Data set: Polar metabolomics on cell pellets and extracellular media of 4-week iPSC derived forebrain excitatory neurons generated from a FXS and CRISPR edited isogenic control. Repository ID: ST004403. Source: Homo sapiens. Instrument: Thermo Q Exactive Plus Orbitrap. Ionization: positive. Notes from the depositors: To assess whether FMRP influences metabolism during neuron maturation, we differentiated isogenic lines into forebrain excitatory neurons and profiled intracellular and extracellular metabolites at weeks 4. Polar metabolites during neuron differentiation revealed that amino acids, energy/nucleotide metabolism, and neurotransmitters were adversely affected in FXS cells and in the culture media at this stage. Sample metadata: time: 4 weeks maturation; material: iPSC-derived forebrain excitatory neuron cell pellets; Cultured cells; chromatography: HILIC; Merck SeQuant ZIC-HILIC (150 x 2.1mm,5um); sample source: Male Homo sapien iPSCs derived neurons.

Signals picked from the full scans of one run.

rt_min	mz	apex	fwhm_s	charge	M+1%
3.34	356.156	1.1e5	52	-	-
3.34	197.103	8.9e4	42	-	-
3.34	110.097	8.5e4	10	-	-
3.34	220.108	8.1e4	42	-	-
3.34	186.222	7.8e4	23	-	-
3.34	143.118	6.4e4	13	-	-
3.34	113.083	6.1e4	10	-	-
3.34	268.212	5.9e4	30	-	-
3.34	166.123	5.7e4	13	-	-
3.34	158.093	5.0e4	25	-	-
3.34	200.128	4.9e4	40	-	-
3.34	135.117	4.8e4	22	-	-
3.34	124.051	4.4e4	16	-	-
3.34	164.107	4.3e4	16	-	-
3.34	211.108	4.1e4	12	-	-
3.36	167.093	7.1e5	26	1	10
3.36	102.092	5.2e5	131	-	-
3.36	85.077	4.0e5	90	-	-
3.36	246.183	2.9e5	29	-	-
3.36	153.102	1.2e5	68	-	-
3.36	343.307	8.0e4	74	-	-
3.36	228.146	7.5e4	22	-	-
3.36	84.064	7.5e4	108	-	-
3.36	206.067	6.8e4	46	-	-
3.36	246.149	6.8e4	29	-	-
3.36	195.088	6.0e4	50	-	-
3.36	126.078	5.3e4	14	-	-
3.36	197.129	4.8e4	24	-	-
3.36	214.144	4.4e4	14	-	-
3.39	144.928	3.3e5	71	-	-
3.39	263.096	9.7e4	17	-	-
3.39	104.037	7.4e4	19	-	-
3.39	250.093	7.4e4	22	-	-
3.39	227.122	6.7e4	48	-	-
3.39	146.154	6.2e4	19	-	-
3.39	116.082	6.2e4	32	-	-
3.39	369.351	5.3e4	16	-	-
3.41	105.111	2.9e5	42	-	-
3.41	246.157	2.8e5	42	-	-
3.41	130.123	2.2e5	63	-	-
3.41	246.195	8.5e4	14	-	-
3.41	246.134	7.9e4	13	-	-
3.41	71.074	7.8e4	22	-	-
3.41	393.297	4.5e4	14	-	-
3.41	223.169	4.5e4	9	-	-
3.41	105.070	4.5e4	17	-	-
3.41	159.100	4.3e4	23	-	-
3.41	183.088	4.0e4	16	-	-
3.44	148.097	4.7e5	26	-	-
3.44	169.097	1.5e5	33	-	-
3.44	211.181	6.7e4	19	-	-
3.44	140.126	6.6e4	76	-	-
3.44	436.342	4.9e4	16	-	-
3.46	248.175	3.7e5	30	-	-
3.46	129.066	1.3e5	78	-	-
3.46	550.628	9.5e4	46	-	-
3.46	981.277	9.1e4	94	-	-
3.46	185.129	6.8e4	43	-	-
3.46	158.165	6.8e4	16	-	-
3.46	134.118	5.6e4	16	-	-
3.46	339.264	5.6e4	7	-	-
3.46	195.113	5.4e4	10	-	-
3.46	114.094	4.6e4	9	-	-
3.48	247.168	1.8e5	29	-	-
3.48	245.136	1.3e5	16	-	-
3.48	261.110	1.3e5	29	-	-
3.48	234.918	8.9e4	50	-	-
3.48	980.276	8.6e4	117	-	-
3.48	263.139	6.3e4	30	-	-
3.48	216.124	5.4e4	7	-	-
3.48	173.092	4.9e4	12	-	-
3.51	246.181	2.2e5	22	-	-
3.51	187.097	2.1e5	42	-	-
3.51	139.050	2.0e5	40	-	-
3.51	252.109	1.8e5	22	-	-
3.51	246.187	1.3e5	20	-	-
3.51	151.087	1.2e5	82	-	-
3.51	290.123	6.3e4	9	-	-
3.51	910.255	6.1e4	32	-	-
3.51	245.101	5.1e4	36	-	-
3.53	85.029	7.2e5	17	-	-
3.53	121.040	1.6e5	29	-	-
3.53	212.033	9.0e4	65	-	-
3.53	191.180	7.4e4	69	-	-
3.53	259.190	7.1e4	14	-	-
3.53	239.128	6.3e4	9	-	-
3.53	135.117	6.1e4	52	-	-
3.56	128.954	8.6e5	101	-	-
3.56	145.134	1.1e5	26	-	-
3.56	982.275	8.4e4	82	-	-
3.56	172.170	8.1e4	49	-	-
3.56	71.049	7.7e4	10	-	-
3.56	197.129	6.3e4	26	-	-
3.56	309.227	6.2e4	29	-	-
3.58	246.159	2.3e5	43	-	-
3.58	378.138	6.0e4	33	-	-
3.58	191.029	5.9e4	20	-	-
3.58	286.237	5.4e4	40	-	-
3.58	166.975	5.2e4	27	-	-
3.58	211.144	5.0e4	17	-	-
3.58	133.105	4.8e4	10	-	-
3.58	125.038	4.8e4	14	-	-
3.60	134.081	3.0e5	22	-	-
3.60	272.078	1.3e5	32	-	-
3.60	208.133	1.0e5	50	-	-
3.60	266.080	7.9e4	55	-	-
3.60	709.514	7.3e4	20	-	-
3.60	135.081	6.4e4	6	-	-
3.60	762.218	5.2e4	13	-	-
3.60	198.149	4.7e4	6	-	-
3.60	133.064	4.6e4	12	-	-
3.63	226.119	6.1e5	49	-	-
3.63	244.155	4.3e5	38	1	18
3.63	134.060	3.4e5	22	-	-
3.63	196.078	7.2e4	12	-	-
3.63	133.080	6.8e4	65	-	-
3.63	133.101	6.6e4	13	-	-
3.63	296.051	6.0e4	12	-	-
3.65	124.076	1.3e5	35	-	-
3.65	168.946	7.5e4	65	-	-
3.65	110.097	5.8e4	13	-	-
3.65	151.061	5.6e4	10	-	-
3.68	85.029	7.3e5	10	-	-
3.68	122.060	7.7e4	61	-	-
3.68	171.088	5.0e4	10	-	-
3.68	97.992	4.5e4	12	-	-
3.70	232.118	1.5e5	39	-	-
3.70	160.902	6.8e4	48	-	-
3.70	560.470	6.4e4	26	-	-
3.70	193.097	6.3e4	13	-	-
3.70	111.044	5.1e4	13	-	-
3.72	232.181	1.6e5	10	-	-
3.72	294.254	1.3e5	22	-	-
3.72	687.201	9.0e4	20	-	-
3.72	211.108	4.8e4	13	-	-
3.72	189.114	4.7e4	10	-	-
3.72	228.146	4.2e4	7	-	-
3.75	232.188	9.8e4	26	-	-
3.75	244.264	8.4e4	27	-	-
3.75	130.050	5.8e4	37	-	-
3.75	159.149	4.9e4	29	-	-
3.75	167.118	4.2e4	12	-	-
3.77	126.055	2.9e5	154	-	-
3.77	232.191	8.9e4	40	-	-
3.77	167.154	6.4e4	9	-	-
3.77	74.080	5.4e4	19	-	-
3.77	116.073	5.3e4	30	-	-
3.77	212.165	4.4e4	6	-	-
3.77	628.194	4.0e4	14	-	-
3.80	232.164	7.0e5	37	1	11
3.80	232.170	3.4e5	39	-	-
3.80	368.425	2.2e5	36	1	28
3.80	232.135	1.8e5	24	-	-
3.80	436.342	7.9e4	50	-	-
3.80	226.180	6.2e4	49	-	-
3.80	196.108	5.9e4	85	-	-
3.80	211.180	4.8e4	22	-	-
3.80	159.100	4.6e4	9	-	-
3.80	170.129	4.4e4	14	-	-
3.82	143.154	3.7e5	32	-	-
3.82	167.082	1.2e5	63	-	-
3.82	405.199	9.4e4	66	-	-
3.82	204.124	6.6e4	20	-	-
3.85	217.119	1.4e5	49	-	-
3.85	105.045	1.3e5	16	-	-
3.85	198.128	7.2e4	87	-	-
3.87	139.123	5.9e5	46	-	-
3.87	286.310	7.0e4	81	-	-
3.87	209.154	5.6e4	23	-	-
3.87	224.128	5.5e4	14	-	-
3.87	155.107	5.2e4	40	-	-
3.87	182.081	4.9e4	14	-	-
3.87	129.139	4.8e4	14	-	-
3.87	214.099	4.7e4	14	-	-
3.89	232.125	9.0e4	23	-	-
3.92	232.145	5.7e5	39	-	-
3.92	233.152	4.4e5	43	-	-
3.92	232.139	2.6e5	46	-	-
3.92	232.268	1.1e5	26	-	-
3.92	163.112	7.1e4	37	-	-
3.92	128.144	6.1e4	62	-	-
3.92	200.128	5.1e4	22	-	-
3.92	133.076	4.8e4	30	-	-
3.92	164.070	4.6e4	24	-	-
3.94	214.107	1.6e5	50	-	-
3.94	232.128	1.4e5	16	-	-
3.94	260.149	6.1e4	45	-	-
3.94	203.184	5.4e4	29	-	-
3.94	244.119	3.4e4	11	-	-
3.96	232.142	6.5e5	45	-	-
3.96	173.081	2.9e5	42	-	-
3.96	146.154	8.5e4	48	-	-
3.96	155.093	7.6e4	11	-	-
3.96	144.077	7.0e4	25	-	-
3.96	218.103	6.4e4	33	-	-
3.96	270.315	6.4e4	10	-	-
3.96	163.087	5.1e4	10	-	-
3.96	174.149	5.0e4	14	-	-
3.96	283.165	4.9e4	17	-	-
3.96	125.090	4.7e4	29	-	-
3.99	89.108	1.2e5	63	-	-
3.99	182.118	6.3e4	29	-	-
3.99	353.207	4.1e4	16	-	-
3.99	124.042	4.1e4	29	-	-
4.01	112.087	8.8e5	42	-	-
4.01	120.102	3.3e5	59	-	-
4.01	181.097	7.7e4	118	-	-
4.01	178.109	6.7e4	37	-	-
4.01	160.901	6.4e4	30	-	-
4.01	85.040	6.3e4	14	-	-
4.01	246.134	5.3e4	23	-	-
4.01	242.223	5.2e4	14	-	-
4.01	142.159	5.2e4	9	-	-
4.01	152.107	5.1e4	11	-	-
4.01	213.094	4.8e4	14	-	-
4.01	290.269	4.6e4	17	-	-
4.04	118.087	8.0e5	39	1	9
4.04	235.162	1.0e5	40	-	-
4.04	758.568	8.2e4	19	-	-
4.04	269.100	7.7e4	49	-	-
4.04	145.105	6.9e4	42	-	-
4.04	180.113	6.6e4	37	-	-
4.04	133.080	6.2e4	25	-	-
4.04	417.377	5.6e4	45	-	-
4.04	709.514	5.2e4	9	-	-
4.04	189.123	5.2e4	32	-	-
4.04	189.114	5.1e4	26	-	-
4.04	276.181	5.0e4	22	-	-
4.04	167.118	4.8e4	29	-	-
4.04	132.077	4.6e4	10	-	-
4.06	167.154	7.4e4	23	-	-
4.08	400.244	1.1e5	20	-	-
4.08	76.076	1.1e5	37	-	-
4.11	115.123	6.4e5	52	1	9
4.11	168.069	1.2e5	24	-	-
4.11	232.042	8.1e4	22	-	-
4.11	230.139	6.8e4	27	-	-
4.11	326.280	5.4e4	22	-	-
4.11	207.124	5.1e4	11	-	-
4.11	151.062	4.5e4	23	-	-
4.11	237.164	4.4e4	17	-	-
4.11	224.128	4.3e4	9	-	-
4.13	144.102	7.0e5	63	-	-
4.13	88.022	2.4e5	33	-	-
4.13	162.113	1.7e5	29	-	-
4.13	155.093	7.2e4	30	-	-
4.13	127.062	6.4e4	102	-	-
4.13	159.100	6.0e4	33	-	-
4.13	187.098	4.6e4	19	-	-
4.16	116.107	2.0e5	122	-	-
4.16	239.981	1.3e5	14	-	-
4.16	192.986	9.1e4	16	-	-
4.16	137.107	7.2e4	53	-	-
4.16	165.102	6.2e4	42	-	-
4.16	269.211	5.3e4	22	-	-
4.16	269.161	4.4e4	12	-	-
4.18	105.045	1.2e5	19	-	-
4.18	238.180	5.2e4	13	-	-
4.18	187.144	4.4e4	19	-	-
4.18	104.037	4.3e4	29	-	-
4.20	257.150	1.9e5	37	-	-
4.20	180.138	1.2e5	56	-	-
4.20	157.134	9.6e4	66	-	-
4.20	234.982	6.5e4	14	-	-
4.20	127.123	5.8e4	36	-	-
4.23	88.113	4.3e5	82	-	-
4.23	180.102	3.9e5	35	1	12
4.23	134.027	1.8e5	23	-	-
4.23	369.428	4.5e4	9	-	-
4.23	166.123	4.2e4	19	-	-
4.25	168.138	1.0e5	133	-	-
4.25	304.074	6.6e4	32	-	-
4.28	79.022	5.8e5	74	-	-
4.28	134.118	2.4e5	39	-	-
4.28	222.085	5.6e4	16	-	-
4.28	195.113	5.4e4	32	-	-
4.28	238.144	4.7e4	14	-	-
4.28	212.164	4.7e4	20	-	-
4.28	87.045	4.4e4	10	-	-
4.30	264.082	3.1e5	43	-	-
4.30	220.133	1.7e5	49	-	-
4.30	113.060	7.0e4	30	-	-
4.30	131.082	6.6e4	43	-	-
4.30	229.119	4.9e4	12	-	-
4.33	220.127	1.4e5	25	-	-
4.33	369.149	1.2e5	25	-	-
4.33	162.998	7.2e4	17	-	-
4.33	156.991	6.9e4	19	-	-
4.33	309.227	5.3e4	23	-	-
4.35	74.061	7.8e5	67	-	-
4.35	132.066	1.9e5	53	-	-
4.35	149.092	1.2e5	23	-	-
4.35	339.264	7.7e4	59	-	-
4.35	246.114	6.2e4	33	-	-
4.37	245.095	8.4e5	39	1	13
4.37	90.055	2.6e5	62	-	-
4.37	164.092	2.0e5	26	-	-
4.37	105.045	1.2e5	14	-	-
4.37	221.116	1.2e5	29	-	-
4.37	324.092	1.0e5	23	-	-
4.37	290.269	4.6e4	16	-	-
4.37	122.060	4.2e4	10	-	-
4.40	206.067	6.7e4	35	-	-
4.40	182.118	4.5e4	13	-	-
4.42	137.065	1.6e5	19	-	-
4.42	180.113	5.0e4	13	-	-
4.42	137.059	4.8e4	14	-	-
4.42	171.138	3.4e4	13	-	-
4.45	184.097	3.6e5	40	-	-
4.45	306.128	2.9e5	40	-	-
4.45	280.056	6.2e4	38	-	-
4.45	240.143	4.9e4	16	-	-
4.47	154.990	3.6e5	6	-	-
4.47	218.153	7.1e4	13	-	-
4.47	74.072	7.0e4	16	-	-
4.47	168.102	5.6e4	10	-	-
4.49	118.087	8.6e5	16	-	-
4.49	212.103	7.2e5	39	-	-
4.49	136.048	2.9e5	14	-	-
4.49	182.165	1.7e5	63	-	-
4.49	154.134	7.0e4	25	-	-
4.49	171.076	6.9e4	9	-	-
4.49	168.150	4.9e4	19	-	-
4.49	126.128	4.6e4	17	-	-
4.52	210.134	4.6e5	23	-	-
4.52	250.043	1.3e5	13	-	-
4.52	708.511	1.1e5	84	-	-
4.52	183.078	8.4e4	89	-	-
4.52	453.343	8.3e4	66	-	-
4.52	138.049	7.5e4	19	-	-
4.52	159.149	6.3e4	38	-	-
4.52	99.075	5.5e4	22	-	-
4.52	285.181	5.3e4	12	-	-
4.54	275.075	2.7e5	20	-	-
4.54	267.077	1.9e5	22	-	-
4.54	290.153	9.0e4	20	-	-
4.54	209.103	4.6e4	12	-	-
4.57	166.072	4.7e5	27	-	-
4.57	258.074	2.7e5	25	-	-
4.57	127.050	8.4e4	16	-	-
4.57	365.207	7.4e4	69	-	-
4.57	136.112	6.7e4	27	-	-
4.57	187.144	5.9e4	10	-	-
4.59	227.085	1.3e5	33	-	-
4.59	199.157	1.2e5	6	-	-
4.59	340.259	1.0e5	89	-	-
4.59	162.076	8.5e4	17	-	-
4.61	455.185	1.3e5	13	-	-
4.61	112.112	1.3e5	16	-	-
4.61	112.095	1.1e5	85	-	-
4.61	115.064	9.5e4	19	-	-
4.61	172.112	8.5e4	10	-	-
4.61	663.453	8.3e4	10	-	-
4.61	383.217	7.2e4	39	-	-
4.61	159.065	6.9e4	19	-	-
4.61	87.045	5.7e4	12	-	-
4.64	115.087	4.5e5	11	-	-
4.64	226.024	1.8e5	29	-	-
4.64	410.174	1.1e5	7	-	-
4.64	245.101	9.9e4	13	-	-
4.64	279.093	9.4e4	10	-	-
4.64	326.280	9.1e4	13	-	-
4.64	309.227	9.0e4	10	-	-
4.64	213.106	8.3e4	25	-	-
4.64	302.196	8.1e4	73	-	-
4.64	246.134	6.3e4	10	-	-
4.66	260.072	3.6e5	33	-	-
4.66	760.584	2.7e5	9	-	-
4.66	109.076	2.1e5	9	-	-
4.66	122.081	1.6e5	79	-	-
4.66	298.114	1.6e5	13	-	-
4.66	105.074	1.0e5	19	-	-
4.66	445.164	9.6e4	9	-	-
4.66	286.958	7.7e4	35	-	-
4.69	215.139	4.1e5	34	-	-
4.69	397.111	3.7e5	23	-	-
4.69	258.170	3.3e5	10	-	-
4.69	85.029	2.8e5	16	-	-
4.69	146.118	2.3e5	29	-	-
4.69	291.049	1.3e5	23	-	-
4.69	124.040	7.7e4	125	-	-
4.71	185.092	1.6e5	46	-	-
4.71	285.124	1.2e5	13	-	-
4.71	162.092	9.2e4	16	-	-
4.73	237.087	5.4e5	13	-	-
4.73	734.568	3.0e5	23	-	-
4.73	166.067	2.9e5	17	-	-
4.73	388.198	2.8e5	20	-	-
4.73	129.139	2.0e5	27	-	-
4.73	245.149	1.5e5	43	-	-
4.73	584.171	1.3e5	20	-	-
4.73	209.069	1.0e5	19	-	-
4.73	548.296	1.0e5	13	-	-
4.76	166.096	8.3e5	19	-	-
4.76	121.078	6.8e5	10	-	-
4.76	188.068	6.6e5	17	-	-
4.76	120.087	6.5e5	21	-	-
4.76	120.073	5.2e5	16	-	-
4.76	166.064	4.9e5	13	-	-
4.76	166.103	4.5e5	11	-	-
